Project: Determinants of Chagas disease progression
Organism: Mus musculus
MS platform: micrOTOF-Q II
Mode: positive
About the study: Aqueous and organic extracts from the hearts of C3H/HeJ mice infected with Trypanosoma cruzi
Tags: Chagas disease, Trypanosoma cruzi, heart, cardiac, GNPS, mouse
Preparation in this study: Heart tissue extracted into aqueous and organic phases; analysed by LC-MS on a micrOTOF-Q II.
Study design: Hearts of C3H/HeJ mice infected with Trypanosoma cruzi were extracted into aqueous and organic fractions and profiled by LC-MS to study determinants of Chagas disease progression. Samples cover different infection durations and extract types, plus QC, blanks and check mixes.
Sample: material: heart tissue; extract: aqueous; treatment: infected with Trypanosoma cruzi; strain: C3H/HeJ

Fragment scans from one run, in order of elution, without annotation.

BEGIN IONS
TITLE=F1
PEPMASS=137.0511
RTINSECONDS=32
92.025 7
94.042 24
95.027 3
110.038 95
111.044 3
119.037 59
120.038 7
137.048 100
END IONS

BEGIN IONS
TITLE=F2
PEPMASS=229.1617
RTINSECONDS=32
96.083 9
97.091 2
98.065 5
114.062 10
115.066 2
116.073 6
124.080 8
126.091 2
142.088 100
143.091 9
201.165 1
END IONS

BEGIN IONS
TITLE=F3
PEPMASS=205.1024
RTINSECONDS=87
91.056 6
103.053 1
115.056 18
116.061 3
117.063 12
118.068 100
119.072 5
128.071 1
130.066 19
132.082 13
133.085 3
142.068 9
143.073 29
144.083 27
146.061 37
147.068 2
155.064 3
159.098 8
160.090 2
170.062 5
171.058 2
188.074 6
END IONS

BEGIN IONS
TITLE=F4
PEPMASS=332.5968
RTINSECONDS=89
113.060 21
115.089 29
124.079 22
130.053 36
131.047 36
142.089 29
157.111 33
159.068 23
173.037 20
177.038 31
183.110 30
184.095 20
227.139 29
231.046 21
259.104 22
261.129 100
275.103 19
291.084 57
292.095 69
293.093 56
294.095 21
317.094 19
END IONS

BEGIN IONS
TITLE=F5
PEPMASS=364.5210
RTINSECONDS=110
93.043 6
110.073 100
120.083 23
141.104 13
143.120 7
156.080 31
157.084 6
169.100 11
209.142 6
219.132 6
235.120 37
236.126 6
255.146 15
260.153 12
268.172 7
284.126 47
285.133 6
288.149 70
306.153 6
308.171 6
326.175 8
331.189 5
END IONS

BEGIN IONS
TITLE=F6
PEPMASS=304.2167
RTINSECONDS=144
85.030 14
97.105 6
144.106 22
145.107 4
227.137 8
245.144 5
304.215 100
END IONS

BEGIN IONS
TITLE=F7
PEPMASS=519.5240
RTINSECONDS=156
110.075 50
120.084 69
129.105 27
141.109 16
169.105 23
208.116 33
244.134 21
247.133 30
248.120 16
254.146 19
258.105 67
259.106 18
275.130 100
276.132 27
280.120 30
284.127 33
308.181 17
336.171 16
421.188 18
442.755 16
456.748 16
476.252 26
END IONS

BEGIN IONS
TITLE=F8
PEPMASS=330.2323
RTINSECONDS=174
137.092 31
144.102 37
330.230 100
END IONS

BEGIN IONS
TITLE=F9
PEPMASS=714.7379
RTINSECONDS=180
102.058 19
110.073 46
120.083 38
129.104 100
130.109 22
136.077 80
187.146 44
215.143 20
240.133 22
243.130 22
244.100 25
251.150 26
253.164 21
260.108 49
300.118 27
312.157 21
351.163 19
357.178 21
373.189 36
630.326 25
661.412 25
661.911 21
END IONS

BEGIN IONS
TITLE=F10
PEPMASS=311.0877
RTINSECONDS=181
92.051 35
93.056 5
108.047 76
109.050 5
110.060 3
124.050 3
125.060 5
126.068 3
127.053 9
141.056 9
154.065 19
155.071 7
156.015 19
156.080 100
157.080 8
173.062 15
218.026 14
230.084 9
231.084 2
245.107 25
246.110 4
311.084 51
END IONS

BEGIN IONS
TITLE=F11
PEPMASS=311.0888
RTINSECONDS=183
92.052 29
93.058 2
108.048 75
109.051 5
110.060 2
124.051 2
125.061 5
126.069 3
127.052 7
141.056 8
154.065 16
155.072 5
156.015 15
156.081 100
157.081 7
173.061 13
174.064 2
218.025 13
219.028 2
230.084 11
245.107 26
246.108 5
END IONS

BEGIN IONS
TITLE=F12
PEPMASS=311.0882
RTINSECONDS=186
92.051 39
93.054 3
108.049 58
109.048 3
113.063 2
124.052 4
125.061 5
127.052 7
141.056 7
154.063 16
155.069 8
156.015 22
156.080 91
157.082 6
173.064 13
218.027 24
219.026 4
230.083 15
231.085 3
245.106 43
246.105 10
311.084 100
END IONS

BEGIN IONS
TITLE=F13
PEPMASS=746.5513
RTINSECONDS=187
102.058 22
110.076 20
119.048 15
120.084 44
129.104 100
136.077 40
181.097 16
201.127 14
215.144 16
226.127 20
237.123 16
240.131 18
244.129 29
263.105 14
269.135 16
276.162 16
357.213 16
370.193 15
373.206 14
378.123 15
486.263 15
680.326 15
END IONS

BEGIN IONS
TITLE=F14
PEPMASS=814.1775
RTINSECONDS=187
120.083 39
129.105 100
136.075 23
155.087 23
169.133 28
185.103 19
195.107 20
201.122 21
209.090 31
211.118 19
226.128 30
227.104 32
229.121 20
240.133 62
256.129 20
268.138 18
331.158 23
340.160 18
373.194 18
382.214 19
388.201 20
398.194 18
END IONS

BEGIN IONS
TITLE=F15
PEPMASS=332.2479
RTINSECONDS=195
85.032 100
107.089 37
135.123 49
136.064 54
136.928 37
144.102 99
145.052 29
145.106 68
166.978 33
171.932 33
204.126 24
255.156 67
256.160 65
273.175 35
END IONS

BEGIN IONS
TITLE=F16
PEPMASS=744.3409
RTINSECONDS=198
110.074 38
120.083 85
127.089 16
129.104 100
130.070 25
136.074 27
143.084 17
159.093 31
172.113 17
181.098 14
226.121 14
231.126 22
232.120 14
237.135 18
240.134 16
244.116 15
247.137 17
258.102 17
275.127 34
397.190 21
445.244 17
736.403 15
END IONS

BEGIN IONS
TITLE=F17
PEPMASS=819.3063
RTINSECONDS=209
110.074 41
114.060 15
120.084 80
129.106 100
130.065 21
136.077 18
159.096 39
185.105 17
186.094 17
187.144 21
199.103 17
215.142 25
216.134 14
226.124 22
227.178 26
229.087 23
240.132 26
258.145 15
265.119 14
301.119 16
315.179 14
429.223 16
END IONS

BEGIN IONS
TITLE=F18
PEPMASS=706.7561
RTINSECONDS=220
120.085 100
129.104 85
143.120 35
159.094 54
187.081 33
214.127 23
215.144 42
216.126 22
217.085 28
243.135 21
244.135 20
276.170 24
327.198 25
541.223 27
632.360 20
669.408 21
681.898 22
684.380 20
686.359 30
690.862 30
692.371 21
704.390 21
END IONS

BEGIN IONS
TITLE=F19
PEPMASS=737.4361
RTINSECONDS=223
102.057 22
110.075 34
120.084 34
129.107 87
136.082 18
143.122 49
159.093 100
171.111 20
187.080 19
197.138 23
228.135 25
243.135 20
282.188 18
315.145 21
327.202 35
686.109 22
690.117 18
690.368 34
690.620 58
690.865 25
703.264 21
718.125 30
END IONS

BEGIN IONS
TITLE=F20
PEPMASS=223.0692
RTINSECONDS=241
191.003 55
192.023 8
192.993 9
207.033 62
208.031 12
209.015 100
210.015 21
211.017 5
214.986 5
END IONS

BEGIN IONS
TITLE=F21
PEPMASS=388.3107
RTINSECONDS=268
85.037 4
126.066 4
145.055 5
204.121 6
229.114 19
230.131 12
231.127 11
232.139 4
256.874 5
293.068 6
311.223 14
329.240 4
386.131 17
388.307 100
END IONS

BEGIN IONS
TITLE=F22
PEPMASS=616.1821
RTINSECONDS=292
496.164 1
498.152 5
499.154 2
543.143 1
544.159 1
555.168 3
556.179 1
557.164 51
558.165 18
559.168 3
614.182 5
616.177 100
END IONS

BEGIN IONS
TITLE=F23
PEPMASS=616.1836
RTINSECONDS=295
498.148 5
499.152 1
543.143 1
555.166 3
556.171 1
557.163 53
558.164 19
559.168 3
601.156 1
614.183 6
616.177 100
END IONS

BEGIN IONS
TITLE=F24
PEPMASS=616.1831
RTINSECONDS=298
498.149 4
499.154 1
543.141 1
544.141 1
555.169 3
556.171 1
557.164 46
558.164 18
559.166 3
614.180 5
616.175 100
END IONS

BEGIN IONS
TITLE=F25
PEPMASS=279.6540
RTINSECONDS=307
95.090 27
104.108 56
105.073 28
110.980 28
112.995 52
118.923 32
125.002 100
128.986 31
146.994 22
154.945 54
155.036 19
162.950 27
166.070 21
172.953 36
180.965 20
181.031 27
184.076 70
198.974 39
224.104 27
235.966 20
240.100 70
242.115 19
END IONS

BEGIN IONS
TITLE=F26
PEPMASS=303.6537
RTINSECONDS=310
86.101 16
91.057 14
104.110 50
112.991 50
123.010 18
125.001 48
131.004 14
136.933 19
139.032 19
150.043 13
162.951 15
166.067 21
180.962 38
184.079 100
198.970 28
212.244 36
216.983 42
237.086 26
240.103 51
249.073 17
255.098 21
267.093 15
END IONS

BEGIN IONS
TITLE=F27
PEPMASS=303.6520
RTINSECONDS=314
91.056 25
104.111 84
105.003 20
112.996 44
125.002 29
131.006 36
136.933 43
139.034 48
149.017 46
156.977 21
162.951 53
180.957 48
184.079 100
190.971 23
198.970 33
214.972 20
216.986 33
228.981 21
240.103 30
254.992 20
265.109 22
296.067 22
END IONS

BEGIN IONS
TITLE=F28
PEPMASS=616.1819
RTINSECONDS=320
167.028 1
184.075 1
267.997 1
274.932 1
283.147 1
284.148 1
287.951 1
458.007 1
497.148 1
498.156 5
499.153 1
543.162 1
555.164 5
556.185 1
556.709 1
557.164 48
558.165 19
559.165 3
560.169 1
573.151 1
614.177 7
616.175 100
END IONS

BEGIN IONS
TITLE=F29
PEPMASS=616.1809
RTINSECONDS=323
117.080 1
305.978 1
496.144 1
498.141 3
499.160 1
534.159 1
543.129 1
544.152 1
555.163 6
556.176 2
557.162 48
558.159 21
559.163 4
560.172 1
571.118 1
572.138 1
614.183 7
616.175 100
END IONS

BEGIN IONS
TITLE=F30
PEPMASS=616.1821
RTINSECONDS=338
188.993 2
464.228 1
498.156 4
499.155 1
540.003 1
543.142 3
555.161 2
556.176 3
557.159 54
557.986 2
558.167 17
559.158 4
603.112 2
614.176 10
614.323 4
616.175 100
END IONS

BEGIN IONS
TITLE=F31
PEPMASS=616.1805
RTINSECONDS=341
470.126 2
488.688 1
498.145 3
530.119 1
540.002 1
543.138 2
544.147 2
548.261 1
555.155 4
557.158 52
558.162 18
559.166 4
614.183 6
616.173 100
END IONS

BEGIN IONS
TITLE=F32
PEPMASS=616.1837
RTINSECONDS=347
186.091 2
455.115 4
498.148 8
499.170 2
540.007 2
544.145 2
555.155 6
557.164 100
557.664 3
558.166 27
559.180 5
614.176 8
END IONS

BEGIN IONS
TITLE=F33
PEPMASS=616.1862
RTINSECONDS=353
264.266 6
478.002 6
483.156 4
498.159 6
499.152 8
500.156 6
540.009 4
555.156 11
556.170 4
557.164 100
558.167 50
559.161 7
585.363 6
614.176 14
END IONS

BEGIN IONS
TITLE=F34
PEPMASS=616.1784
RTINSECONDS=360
393.981 2
433.197 2
498.149 2
499.170 2
555.174 4
557.161 51
558.172 13
559.172 4
614.178 5
616.174 100
END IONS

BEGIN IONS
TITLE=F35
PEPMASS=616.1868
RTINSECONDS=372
269.944 5
307.271 7
364.097 7
461.735 7
498.159 10
499.151 6
540.014 8
555.157 7
557.161 100
558.166 46
559.171 11
598.175 5
613.404 6
613.890 10
614.188 11
614.395 5
END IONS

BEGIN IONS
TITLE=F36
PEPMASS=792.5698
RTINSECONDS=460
91.055 5
95.084 2
105.072 2
117.071 2
125.002 9
129.069 2
131.087 3
145.102 3
184.076 100
185.082 5
267.267 4
310.313 5
341.302 9
342.309 4
354.289 3
355.287 3
385.286 2
649.521 2
651.534 43
652.539 21
653.542 13
654.554 3
END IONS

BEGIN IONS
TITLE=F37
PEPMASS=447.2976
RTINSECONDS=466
345.188 4
399.232 3
445.267 18
447.294 100
END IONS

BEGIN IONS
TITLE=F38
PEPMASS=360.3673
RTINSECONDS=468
91.057 29
268.304 59
269.304 17
274.083 6
287.131 6
313.208 7
360.362 100
END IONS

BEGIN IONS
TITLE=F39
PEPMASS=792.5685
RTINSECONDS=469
91.058 3
95.090 3
105.071 3
117.076 2
119.089 2
125.003 14
131.088 3
145.105 3
184.077 100
185.078 6
267.266 5
310.313 5
341.307 11
342.308 5
354.279 7
355.282 3
385.277 3
387.287 2
651.535 47
652.539 25
653.544 11
654.555 3
END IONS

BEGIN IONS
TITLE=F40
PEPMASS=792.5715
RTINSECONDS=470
91.055 2
95.087 3
105.072 2
109.102 2
117.072 2
119.093 2
125.002 9
131.087 3
184.076 100
185.083 7
268.265 2
310.309 5
341.309 7
342.307 5
354.283 5
355.279 2
385.278 4
649.506 3
651.534 36
652.535 15
653.543 12
654.554 3
END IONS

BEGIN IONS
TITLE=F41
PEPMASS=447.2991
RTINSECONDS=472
115.075 27
345.194 25
445.261 100
END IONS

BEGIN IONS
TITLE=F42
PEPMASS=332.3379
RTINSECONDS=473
91.057 57
240.270 100
241.274 32
329.191 16
END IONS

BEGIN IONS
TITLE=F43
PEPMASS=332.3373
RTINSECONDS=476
91.055 85
92.057 16
240.271 100
241.285 26
329.195 10
330.144 14
END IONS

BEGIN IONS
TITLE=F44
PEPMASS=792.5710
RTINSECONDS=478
91.057 6
95.086 4
104.108 2
105.072 2
107.088 2
119.085 2
125.001 8
131.088 4
184.076 100
185.079 8
267.266 5
310.314 6
341.305 11
342.306 3
354.281 4
385.276 4
649.512 3
651.534 46
652.536 25
653.541 14
654.549 5
789.524 2
END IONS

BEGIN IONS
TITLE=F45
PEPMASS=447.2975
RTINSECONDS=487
247.063 27
273.187 22
345.187 60
346.208 27
347.168 34
399.237 27
445.266 100
END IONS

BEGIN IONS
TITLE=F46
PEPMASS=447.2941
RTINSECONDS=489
287.146 1
345.191 5
375.239 1
445.259 8
447.290 100
END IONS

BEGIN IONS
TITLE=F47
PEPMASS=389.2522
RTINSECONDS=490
297.341 1
331.205 1
387.232 6
389.247 100
END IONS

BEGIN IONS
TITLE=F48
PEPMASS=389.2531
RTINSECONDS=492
149.033 1
287.167 1
331.187 1
387.232 5
387.391 1
389.248 100
END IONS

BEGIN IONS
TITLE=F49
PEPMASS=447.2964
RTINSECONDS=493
184.074 9
345.185 38
371.233 14
375.235 10
444.379 7
444.945 11
445.255 100
END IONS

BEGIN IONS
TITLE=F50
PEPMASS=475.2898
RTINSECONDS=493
255.160 2
331.205 3
371.220 2
373.176 2
375.191 1
429.284 16
430.280 2
431.269 1
442.379 2
473.262 5
475.283 100
END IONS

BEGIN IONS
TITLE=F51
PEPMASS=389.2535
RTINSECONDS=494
173.138 1
287.154 1
341.259 1
387.232 8
389.248 100
END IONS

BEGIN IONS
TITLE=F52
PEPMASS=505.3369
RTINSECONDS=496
331.205 1
403.225 5
404.236 1
458.267 1
502.310 1
503.301 11
505.332 100
END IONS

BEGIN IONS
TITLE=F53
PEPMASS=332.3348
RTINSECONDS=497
91.060 21
92.055 4
240.275 79
241.279 15
261.133 10
329.200 23
330.203 6
332.331 100
END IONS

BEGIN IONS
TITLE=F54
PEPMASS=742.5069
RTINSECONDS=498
117.097 3
184.077 10
197.118 2
233.179 2
244.156 2
417.253 2
447.286 2
463.274 2
475.295 2
505.335 2
599.506 3
603.536 16
604.530 3
605.547 2
679.452 2
737.494 3
738.502 3
739.487 4
740.169 4
740.498 7
740.855 3
742.499 100
END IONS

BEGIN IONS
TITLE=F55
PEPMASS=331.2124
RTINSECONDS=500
91.100 100
329.355 55
END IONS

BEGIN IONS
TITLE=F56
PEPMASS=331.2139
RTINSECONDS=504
91.149 38
229.300 11
240.509 100
241.517 17
255.407 10
259.419 7
289.402 8
329.523 68
END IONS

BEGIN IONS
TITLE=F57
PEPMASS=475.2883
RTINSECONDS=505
97.135 9
429.704 100
430.720 16
431.705 11
472.755 7
473.735 27
END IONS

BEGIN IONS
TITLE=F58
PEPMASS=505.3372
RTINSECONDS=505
413.670 8
447.716 10
457.725 9
502.789 10
503.414 5
503.798 100
END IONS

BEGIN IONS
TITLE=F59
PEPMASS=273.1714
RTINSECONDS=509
270.551 26
271.423 100
END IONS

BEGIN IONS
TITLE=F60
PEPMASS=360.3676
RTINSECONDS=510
91.144 19
255.407 8
268.568 100
269.570 25
271.439 5
287.425 8
303.479 4
312.493 6
313.509 36
314.506 6
315.538 4
357.548 6
END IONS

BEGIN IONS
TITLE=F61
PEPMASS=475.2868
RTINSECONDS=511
429.704 100
430.707 46
431.704 8
473.738 32
END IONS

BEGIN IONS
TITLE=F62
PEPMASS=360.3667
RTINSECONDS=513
91.146 25
255.431 9
268.565 100
269.569 16
289.457 4
301.453 8
303.470 8
313.505 28
314.505 12
END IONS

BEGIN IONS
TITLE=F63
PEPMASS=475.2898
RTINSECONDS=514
427.678 9
429.703 100
430.706 33
473.729 33
END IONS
